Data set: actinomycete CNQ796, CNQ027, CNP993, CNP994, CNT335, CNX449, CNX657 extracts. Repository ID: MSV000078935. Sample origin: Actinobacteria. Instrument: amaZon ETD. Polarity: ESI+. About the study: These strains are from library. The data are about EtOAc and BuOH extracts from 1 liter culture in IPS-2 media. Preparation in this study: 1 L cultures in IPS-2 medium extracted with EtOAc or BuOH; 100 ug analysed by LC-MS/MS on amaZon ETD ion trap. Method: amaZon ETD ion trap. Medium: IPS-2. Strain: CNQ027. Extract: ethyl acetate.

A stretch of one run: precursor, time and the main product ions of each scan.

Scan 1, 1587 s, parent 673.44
MID [5 to 20%]:
606.74
HIGH [20 to 50%]:
605.82,606.49
TOP [over 50%]:
605.57

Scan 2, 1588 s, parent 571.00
LOW [up to 5%]:
473.46,503.02,511.45,512.50,532.51,533.58,547.88
MID [5 to 20%]:
475.44,476.52,534.77,536.50
HIGH [20 to 50%]:
535.50
TOP [over 50%]:
534.51

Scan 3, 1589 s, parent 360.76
MID [5 to 20%]:
207.63,223.08,249.88,254.13,261.28,263.25,278.01,283.52,313.88,334.13,335.26
HIGH [20 to 50%]:
284.29,325.26
TOP [over 50%]:
283.22

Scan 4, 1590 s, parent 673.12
MID [5 to 20%]:
606.74
HIGH [20 to 50%]:
605.82,606.49
TOP [over 50%]:
605.56

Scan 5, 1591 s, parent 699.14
LOW [up to 5%]:
362.40,631.84,632.58,657.41,662.71,671.56,680.70
MID [5 to 20%]:
360.64,631.59
HIGH [20 to 50%]:
361.40
TOP [over 50%]:
360.38

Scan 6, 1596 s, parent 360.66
MID [5 to 20%]:
207.23,261.05,284.22,298.26,303.29,313.31,316.26,326.14,329.30,330.91,340.29,342.22
HIGH [20 to 50%]:
341.10
TOP [over 50%]:
283.25

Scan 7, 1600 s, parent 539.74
MID [5 to 20%]:
202.27,213.18,469.32,537.39
HIGH [20 to 50%]:
199.24,200.23,264.15,282.22,283.19,331.19,333.21,335.21,401.22
TOP [over 50%]:
281.19

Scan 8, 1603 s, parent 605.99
MID [5 to 20%]:
350.37,531.50,568.44,570.49,586.46
HIGH [20 to 50%]:
321.32,327.42,336.31,341.38,363.30,603.52
TOP [over 50%]:
313.38,335.28,349.31

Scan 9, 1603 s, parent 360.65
MID [5 to 20%]:
222.88,261.98,327.38
HIGH [20 to 50%]:
207.15,217.01,259.06,279.13,284.15,301.13,313.18,317.20,341.34,342.38
TOP [over 50%]:
283.21

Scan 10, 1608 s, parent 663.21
MID [5 to 20%]:
314.29,449.46,461.26,501.27,539.41,540.44,541.37,605.58,643.43,661.52
HIGH [20 to 50%]:
627.31,645.36
TOP [over 50%]:
626.37,644.39

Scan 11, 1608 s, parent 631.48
HIGH [20 to 50%]:
350.41,362.30,563.23,573.40,585.47,609.96,610.39,612.42,613.37,615.69,624.51
TOP [over 50%]:
361.35,587.44,609.51

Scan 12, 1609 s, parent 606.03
HIGH [20 to 50%]:
267.19,336.20,363.34,364.37,545.47,568.44,572.88,580.81,603.51
TOP [over 50%]:
313.29,321.21,327.35,335.30,349.28
